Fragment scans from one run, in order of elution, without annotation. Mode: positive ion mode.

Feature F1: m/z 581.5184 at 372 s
125.129 98
135.111 90
139.112 106
141.160 98
147.117 183
151.108 90
175.146 153
183.142 150
189.108 120
204.176 101
216.919 197
229.194 96
237.104 123
245.949 106
262.263 112
263.240 106
277.297 156
299.091 117
321.281 227
325.267 98
390.380 106
391.358 134
403.359 115
419.062 106
431.388 131
449.358 90
462.364 112
498.488 98
545.489 243
561.482 999
562.502 131
563.495 104
565.491 98
578.484 265
579.240 93
579.473 199

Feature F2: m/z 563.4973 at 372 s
80.948 83
81.069 91
97.099 86
107.082 81
123.079 83
158.966 106
175.148 78
191.180 83
210.901 83
211.033 83
235.919 78
244.841 106
247.236 106
268.233 75
277.222 81
282.276 204
310.317 141
321.288 78
337.302 106
383.360 91
384.755 123
391.380 78
395.011 91
419.388 126
431.395 86
435.357 83
447.414 78
525.467 128
527.480 138
529.488 128
543.471 154
545.504 138
546.517 83
560.467 106
560.522 999
561.491 906

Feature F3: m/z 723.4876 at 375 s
341.274 34
551.336 119
607.389 97
663.443 86
664.456 80
665.486 42
685.438 999
686.444 426
687.437 82
721.594 49

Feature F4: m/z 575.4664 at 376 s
167.180 77
187.992 70
190.903 68
195.145 60
196.863 75
213.161 75
253.172 63
266.852 72
311.307 72
347.288 72
361.299 58
390.380 87
405.371 60
419.308 72
419.373 75
448.370 55
499.252 101
515.481 58
521.267 58
523.455 104
533.839 55
541.461 150
543.475 171
544.468 63
545.421 55
549.741 58
559.471 58
560.421 58
561.488 198
562.476 60
572.031 154
572.338 116
572.402 89
573.459 297
573.507 72
575.463 999

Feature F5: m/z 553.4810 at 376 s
121.101 36
135.001 54
140.065 43
141.126 39
148.007 40
190.903 49
191.101 39
200.859 57
233.921 39
276.791 36
277.140 58
282.193 39
284.807 40
295.270 40
296.319 36
298.353 35
313.283 46
313.751 35
371.091 45
434.417 41
436.772 44
472.468 36
489.467 121
494.464 40
517.415 43
517.465 55
518.465 55
519.466 43
535.496 97
536.485 41
550.351 39
550.628 999
551.363 40
551.397 70
551.521 80
551.633 420

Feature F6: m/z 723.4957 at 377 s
551.333 40
607.392 48
608.397 61
663.446 138
664.461 77
685.434 999
686.439 269
687.435 56

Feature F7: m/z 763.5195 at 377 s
101.070 999
123.041 97
242.824 97
273.099 75
282.813 81
303.837 112
343.222 66
343.789 84
392.053 62
404.974 72
433.828 69
486.426 94
497.379 72
501.066 72
503.345 75
519.721 66
581.950 97
599.402 66
599.460 147
601.482 275
607.392 72
613.555 103
623.454 87
624.467 106
641.557 91
643.425 100
645.440 212
647.466 106
648.469 87
700.240 69
703.356 115
703.427 147
711.344 84
723.406 78
746.368 75
761.481 72

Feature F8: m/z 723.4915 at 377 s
439.201 32
551.336 49
552.335 68
607.385 70
663.457 124
664.446 52
685.437 999
686.439 255
687.444 32

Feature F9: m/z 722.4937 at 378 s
439.203 45
495.268 47
551.325 59
607.389 72
608.403 39
663.453 194
664.464 60
665.459 32
685.436 999
686.440 228

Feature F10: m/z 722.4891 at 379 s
439.203 41
495.270 46
551.327 59
552.330 35
607.391 61
608.387 59
609.423 32
663.446 246
664.458 112
665.460 32
685.438 999
686.439 251

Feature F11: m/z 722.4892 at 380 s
147.082 39
307.104 31
363.329 34
439.206 42
495.269 77
496.266 61
551.323 82
607.383 80
608.390 42
663.453 230
664.452 135
685.436 999
686.379 37
686.446 228
686.706 34
687.454 49

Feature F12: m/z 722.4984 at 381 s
131.066 31
302.806 30
305.322 37
383.150 30
435.171 37
440.202 43
441.134 32
495.260 63
496.264 78
551.312 40
552.336 56
579.428 34
586.554 31
593.347 34
603.440 39
604.429 48
607.397 101
608.398 61
663.454 107
663.569 34
664.453 125
685.361 42
685.437 999
686.437 290
687.421 34
690.332 33

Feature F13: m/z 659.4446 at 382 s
85.064 115
306.098 92
341.198 164
343.225 907
352.800 121
363.181 77
371.174 109
374.265 80
381.273 83
383.139 100
397.260 77
415.203 83
437.528 72
439.199 141
491.422 184
495.065 77
495.263 743
496.279 106
551.156 75
551.321 522
552.329 98
557.287 83
580.402 72
601.475 92
603.497 89
605.477 132
607.390 562
608.387 267
621.443 281
623.461 999
623.609 115
624.460 425
625.395 75
625.472 405
627.486 100
628.500 77

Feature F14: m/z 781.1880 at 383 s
116.104 89
181.110 68
192.894 64
196.862 119
207.024 68
225.055 249
257.172 62
268.000 81
281.057 68
297.081 66
299.071 198
300.063 62
341.071 70
343.035 72
355.069 226
356.068 136
357.063 62
360.031 89
372.103 145
373.100 134
446.111 121
449.238 68
500.280 64
504.684 81
535.804 62
554.959 62
582.623 89
607.418 109
647.373 79
649.474 89
663.469 64
669.008 66
725.295 66
727.030 75
779.073 77
781.188 999

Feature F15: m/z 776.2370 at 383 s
114.060 190
116.109 184
207.024 196
223.068 748
225.039 331
266.997 251
269.000 184
281.049 349
285.021 300
298.083 313
299.060 496
301.073 202
355.070 999
356.068 362
357.063 245
359.028 245
365.011 215
371.099 515
429.089 196
430.108 239
431.076 221
442.220 202
445.125 558
446.119 227
448.122 233
503.111 447
545.102 239
564.707 288
574.411 196
577.433 233
604.422 215
604.512 288
605.307 257
645.483 196
650.685 227
683.356 227

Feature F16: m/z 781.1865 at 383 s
140.901 28
223.064 58
224.061 59
225.065 37
283.052 39
286.002 41
287.012 29
297.075 27
299.061 63
300.070 50
355.066 71
356.062 48
357.070 53
358.067 55
358.939 25
359.022 37
371.098 164
372.101 86
373.092 29
374.117 44
395.847 24
429.088 47
430.092 46
438.179 27
445.117 36
446.118 81
447.127 60
485.729 33
551.327 49
554.359 31
663.455 29
744.340 35
777.232 25
779.227 29
779.335 31
781.187 999

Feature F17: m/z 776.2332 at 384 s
113.069 131
138.910 135
175.128 131
192.909 174
207.029 226
220.134 131
223.063 912
281.051 353
297.082 444
299.060 349
327.824 147
328.787 258
341.027 194
355.069 999
356.079 309
357.072 143
359.027 278
371.102 630
372.102 658
373.095 412
374.090 186
389.931 143
429.095 309
430.091 166
431.106 182
439.056 285
442.974 151
445.120 547
446.126 337
447.109 238
495.083 155
503.118 258
504.095 262
519.758 139
521.135 198
604.504 155

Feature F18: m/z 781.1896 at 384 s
90.977 40
107.959 39
126.972 52
195.022 49
207.037 42
209.033 43
225.042 41
254.822 58
298.085 54
299.073 45
355.066 159
356.050 51
358.067 57
371.096 92
372.105 80
373.094 81
417.036 42
429.089 49
430.092 53
431.085 82
432.051 41
445.114 45
450.088 40
503.120 68
524.120 53
571.582 39
603.308 40
610.568 43
613.313 41
737.416 47
743.338 46
746.390 54
752.407 45
778.481 53
779.592 43
781.189 999

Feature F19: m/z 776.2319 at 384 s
113.072 253
132.987 184
205.078 143
216.924 139
223.064 241
243.118 135
266.995 171
269.007 200
281.051 453
299.060 212
341.012 379
342.761 135
344.013 139
355.068 999
356.069 277
358.063 155
359.027 232
360.028 147
371.099 926
372.107 408
373.079 143
373.109 265
391.112 163
429.086 518
430.088 200
431.086 155
445.122 636
446.118 302
447.113 192
483.305 163
503.116 339
504.095 208
543.806 155
551.328 155
639.328 232
655.362 139

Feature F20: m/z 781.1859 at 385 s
115.083 46
149.052 47
190.901 50
227.210 60
284.819 79
298.088 39
299.064 48
299.089 44
301.083 41
333.113 35
341.013 39
356.072 51
357.061 76
360.032 37
361.025 43
371.108 43
372.102 71
373.057 47
373.092 46
381.199 49
430.085 56
446.111 37
446.711 39
447.116 60
449.111 58
450.987 43
505.103 36
527.625 54
563.732 35
580.675 42
617.304 39
618.481 58
645.440 57
694.687 40
748.369 35
781.191 999

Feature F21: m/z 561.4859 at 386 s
107.964 196
158.964 111
181.127 60
209.150 55
217.197 53
218.927 58
221.007 72
226.961 53
247.199 79
250.149 53
264.861 51
282.271 55
283.278 51
310.311 63
319.257 68
330.725 65
337.241 63
339.299 61
384.740 55
387.205 67
390.772 84
398.112 51
417.370 60
428.349 60
431.364 55
436.966 68
443.140 53
447.218 56
458.380 58
464.376 73
537.798 70
545.486 58
558.440 85
559.468 109
559.528 570
561.489 999

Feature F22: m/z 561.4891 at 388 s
80.948 76
90.982 51
107.965 65
123.041 58
133.102 66
147.118 55
178.093 46
197.080 51
216.869 56
235.034 60
251.140 46
256.832 55
273.254 65
282.280 56
299.307 68
306.250 56
310.306 58
316.980 46
327.344 89
329.850 58
330.841 73
335.300 46
343.850 56
390.698 46
417.336 63
417.379 75
459.385 51
478.390 46
494.104 53
507.651 65
515.199 65
543.475 58
559.465 50
559.509 195
559.527 224
561.488 999

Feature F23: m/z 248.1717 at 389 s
80.950 81
82.942 63
90.976 40
107.965 72
123.833 72
124.085 999
125.062 83
125.082 65
148.082 81
166.986 54
167.187 65
187.014 99
189.121 144
206.138 133
225.978 95

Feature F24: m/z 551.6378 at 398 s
162.995 108
176.950 100
214.838 85
216.925 78
226.956 126
247.248 137
255.892 104
256.818 119
263.073 111
267.273 108
275.085 89
282.110 82
294.939 108
297.070 74
297.244 115
298.357 282
300.805 111
312.758 123
324.808 108
374.076 104
374.736 89
379.124 71
381.300 137
385.175 100
387.016 97
391.000 74
399.931 171
448.845 71
460.344 67
490.490 97
497.392 97
507.982 67
548.927 82
549.520 189
549.611 93
551.634 999

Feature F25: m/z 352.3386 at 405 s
80.945 207
101.075 100
111.113 103
113.077 155
141.112 96
145.101 203
175.027 96
175.993 117
193.024 69
203.191 107
226.953 127
235.125 76
245.222 90
259.171 86
279.256 72
310.344 103
312.321 72
329.323 999
330.280 65
330.325 72
352.341 372

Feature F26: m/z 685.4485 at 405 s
101.095 307
127.076 336
132.980 317
141.967 288
158.961 336
189.925 298
190.900 279
191.038 240
200.972 202
219.061 202
255.101 298
284.852 307
352.799 192
366.778 307
367.178 259
380.995 211
386.757 288
390.680 221
399.751 365
401.890 182
446.810 221
462.342 279
476.656 240
478.989 326
499.568 230
502.845 192
514.952 394
518.963 298
621.055 346
629.445 230
645.457 317
646.449 999
647.446 269
665.456 221
683.381 230
683.449 259

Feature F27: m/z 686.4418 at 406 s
80.936 658
99.081 703
181.044 840
194.177 772
254.902 681
268.991 613
297.080 454
301.210 749
330.835 794
332.876 726
354.080 500
359.045 522
364.868 431
375.781 885
377.238 477
390.790 703
412.961 703
417.113 613
422.946 636
429.183 636
432.703 545
432.903 454
434.965 545
447.121 545
471.302 545
519.262 794
548.616 863
560.153 794
590.843 545
627.448 999
628.429 636
629.987 840
642.951 454
646.454 703
675.341 590
678.273 703

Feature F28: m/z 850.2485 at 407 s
147.062 115
169.047 90
223.060 425
266.993 104
281.048 160
297.076 92
299.063 420
300.059 118
342.002 112
355.069 845
356.072 333
357.052 95
358.066 182
359.024 297
369.121 90
371.101 999
372.100 422
373.105 431
429.093 187
430.088 157
431.086 134
445.118 506
446.121 120
447.115 101
448.106 126
458.145 106
464.133 92
489.057 101
504.107 137
512.772 98
519.137 109
624.934 126
678.855 104
779.336 115
836.136 115
850.251 154

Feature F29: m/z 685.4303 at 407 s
80.947 44
82.943 48
117.957 46
175.035 48
183.061 58
192.014 60
245.112 48
245.840 61
274.924 34
283.839 72
286.961 49
295.095 44
326.946 44
332.894 41
344.806 58
347.773 34
387.800 56
402.215 56
406.826 34
459.426 37
470.994 84
479.754 60
485.274 39
506.756 41
515.664 43
521.983 39
547.033 34
627.430 34
641.388 39
643.398 41
645.427 51
646.447 55
647.448 46
678.190 44
683.565 46
685.436 999

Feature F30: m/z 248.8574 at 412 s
80.947 593
82.942 66
124.087 999
125.089 230
166.119 126
189.088 54
206.986 48
207.131 46
247.163 81

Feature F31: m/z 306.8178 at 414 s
80.949 256
82.944 73
107.968 113
138.902 97
167.986 49
190.906 73
191.012 85
305.154 999

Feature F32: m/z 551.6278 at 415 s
80.948 103
106.964 45
107.963 48
142.943 80
156.987 110
170.022 53
175.032 75
181.948 55
184.889 80
185.884 83
190.901 60
191.033 80
208.892 98
216.920 160
218.851 78
247.979 83
250.017 68
256.774 80
264.856 70
267.107 123
268.846 53
298.354 50
300.865 73
356.880 55
375.249 80
380.013 83
393.146 70
436.847 110
446.865 78
549.332 43
551.629 999

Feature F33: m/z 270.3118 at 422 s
80.945 42
141.053 84
184.207 55
240.234 67
254.246 67
270.316 999

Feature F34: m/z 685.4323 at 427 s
169.019 60
207.023 75
208.897 62
216.922 128
225.046 64
240.122 60
264.060 73
269.001 58
281.837 107
282.832 141
296.094 60
299.098 102
366.868 62
371.095 60
373.075 60
390.966 58
429.087 77
434.702 64
444.272 79
458.128 66
462.982 58
504.294 75
512.410 92
515.949 66
559.510 58
561.982 66
563.072 79
578.099 70
578.588 62
596.846 62
648.931 75
665.043 62
666.455 68
668.181 68
678.017 64
685.441 999

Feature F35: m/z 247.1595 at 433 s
80.946 83
124.085 999
125.089 123
148.087 78
165.111 112
204.964 32
232.881 31

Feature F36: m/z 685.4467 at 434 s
118.958 85
125.129 85
165.919 88
186.982 110
198.858 64
216.890 75
225.038 96
283.092 118
285.813 67
286.900 85
309.162 80
315.947 107
321.008 80
342.767 136
358.983 75
361.854 99
369.339 80
370.021 91
370.847 77
374.828 72
377.766 72
410.912 104
449.944 118
470.800 72
512.997 88
514.839 85
516.479 67
519.934 131
561.277 88
566.964 69
582.989 72
589.282 67
601.920 64
619.451 83
683.453 152
685.439 999

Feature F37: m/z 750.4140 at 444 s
87.053 82
190.903 128
191.140 103
198.019 73
206.884 146
208.888 106
216.089 94
216.921 94
218.916 79
233.913 70
252.873 73
272.967 103
282.074 100
298.920 85
317.030 73
320.037 70
322.988 73
334.803 97
361.817 79
371.826 146
384.806 73
458.231 76
473.161 97
486.914 85
519.079 94
523.210 70
550.738 85
611.778 97
677.331 76
693.352 249
695.338 73
709.385 999
710.389 501
711.382 592
713.388 261
748.474 73

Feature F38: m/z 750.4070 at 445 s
80.946 92
164.922 80
185.886 95
206.893 141
226.959 126
259.148 83
260.986 92
275.057 121
282.001 115
301.033 126
301.933 77
305.811 80
308.806 83
326.826 77
351.807 121
358.888 92
368.931 92
386.995 123
398.848 95
433.111 80
438.200 115
503.211 80
513.019 112
554.707 98
631.588 92
693.345 253
694.356 201
695.342 141
696.319 109
696.911 100
709.384 999
709.636 106
710.031 92
710.383 864
711.375 571
712.366 264

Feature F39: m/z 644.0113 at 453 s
160.987 91
202.876 62
214.921 129
232.853 53
247.910 55
270.830 50
271.869 60
315.767 101
357.860 60
366.825 50
410.824 79
428.791 117
439.657 53
441.718 38
446.831 77
515.616 122
550.166 67
560.708 46
576.598 38
589.144 53
612.715 72
621.581 48
641.282 55
644.010 999

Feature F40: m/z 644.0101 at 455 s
172.857 60
174.988 133
188.919 159
295.689 97
338.842 88
347.830 114
371.306 97
536.720 88
543.882 60
546.232 54
559.707 51
589.735 82
595.705 79
644.006 999

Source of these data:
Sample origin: Homo sapiens
MS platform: maXis
Study: DrugMetabolism
Accession: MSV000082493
